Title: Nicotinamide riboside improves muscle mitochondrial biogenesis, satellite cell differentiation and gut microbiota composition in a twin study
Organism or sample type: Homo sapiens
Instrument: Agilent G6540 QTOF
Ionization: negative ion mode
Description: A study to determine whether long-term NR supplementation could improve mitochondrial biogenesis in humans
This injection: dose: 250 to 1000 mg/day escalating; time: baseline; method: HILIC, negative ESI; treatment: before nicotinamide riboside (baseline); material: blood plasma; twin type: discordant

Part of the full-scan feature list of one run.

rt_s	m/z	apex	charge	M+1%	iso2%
69	568.361	6.1e3	-	-	-
69	181.051	1.9e3	-	-	-
69	636.348	1.9e3	-	-	-
70	566.344	6.0e3	1	29	-
70	634.333	1.9e3	-	-	-
70	524.333	1.9e3	-	-	-
71	510.253	2.4e3	-	-	-
71	117.019	2.0e3	-	-	-
71	368.992	1.8e3	-	-	-
72	564.330	5.7e3	1	28	-
73	540.331	2.4e4	1	29	7
73	608.318	4.4e3	1	31	-
73	530.300	2.9e3	-	-	-
74	612.333	5.3e3	1	30	-
75	588.331	7.4e3	1	36	-
75	472.997	2.0e3	-	-	-
76	636.348	3.5e3	1	38	-
76	590.345	3.4e3	1	29	-
76	558.330	2.3e3	-	-	-
76	587.001	2.1e3	-	-	-
76	568.362	3.1e4	1	28	6
77	1089.708	3.2e3	1	43	-
77	475.327	2.7e3	-	-	-
78	566.346	3.3e4	1	30	-
78	586.314	3.0e3	1	36	-
78	634.333	2.8e3	1	51	-
78	1087.692	2.1e3	1	58	-
78	556.317	2.0e3	-	-	-
78	512.270	1.8e3	-	-	-
79	564.330	2.4e4	1	31	-
79	632.318	2.5e3	-	-	-
79	434.995	2.1e3	-	-	-
81	1059.661	4.3e3	1	64	46
81	418.993	1.8e3	-	-	-
81	540.331	9.9e4	1	25	6
81	1035.662	1.2e4	1	56	20
81	480.309	3.6e3	1	34	-
81	1530.991	3.5e3	1	72	37
82	244.988	2.7e3	-	-	-
83	608.319	5.5e3	1	31	-
83	318.987	1.8e3	-	-	-
83	538.314	5.9e3	1	31	-
83	530.301	3.9e3	1	39	33
83	449.253	3.4e3	1	29	-
83	596.356	2.6e3	-	-	-
84	582.341	2.3e3	-	-	-
84	370.996	1.8e3	-	-	-
85	584.357	6.8e3	1	31	-
85	186.104	2.2e3	-	-	-
85	436.996	2.0e3	-	-	-
85	452.994	1.8e3	-	-	-
86	338.995	2.0e3	-	-	-
86	344.986	1.9e3	-	-	-
86	340.997	2.0e3	-	-	-
87	512.300	2.9e3	-	-	-
87	556.324	2.4e3	-	-	-
87	400.993	2.0e3	-	-	-
88	226.993	2.0e3	-	-	-
88	384.997	1.8e3	-	-	-
89	268.988	2.3e3	-	-	-
89	286.989	1.8e3	-	-	-
89	434.998	2.2e3	-	-	-
89	348.994	1.9e3	-	-	-
90	498.289	5.2e3	1	36	-
90	574.249	2.0e3	-	-	-
90	506.993	1.8e3	-	-	-
90	576.250	2.4e3	-	-	-
92	466.997	1.8e3	-	-	-
93	356.994	2.1e3	-	-	-
94	344.991	2.0e3	-	-	-
94	346.993	1.8e3	-	-	-
94	194.103	2.0e3	-	-	-
95	357.055	1.1e4	1	10	-
95	333.095	6.2e3	-	-	-
95	243.062	4.4e3	-	-	-
95	89.024	4.1e3	-	-	-
95	289.068	4.1e3	-	-	-
95	279.039	2.1e3	-	-	-
99	318.988	2.1e3	-	-	-
103	194.046	2.2e3	-	-	-
109	524.278	6.9e3	1	31	14
109	550.995	1.9e3	-	-	-
111	500.278	4.3e3	1	24	-
111	228.038	3.8e3	-	-	-
111	338.995	2.0e3	-	-	-
112	185.032	3.9e3	-	-	-
114	318.987	2.4e3	-	-	-
115	478.294	2.7e3	-	-	-
116	400.995	1.9e3	-	-	-
117	368.988	1.8e3	-	-	-
117	314.990	1.8e3	-	-	-
119	263.103	5.5e3	1	16	-
119	476.277	3.9e3	1	30	-
119	530.997	1.8e3	-	-	-
121	157.037	2.2e3	-	-	-
122	452.277	1.8e3	-	-	-
123	344.987	1.8e3	-	-	-
127	182.032	5.4e3	-	-	-
128	314.991	1.9e3	-	-	-
129	318.987	1.9e3	-	-	-
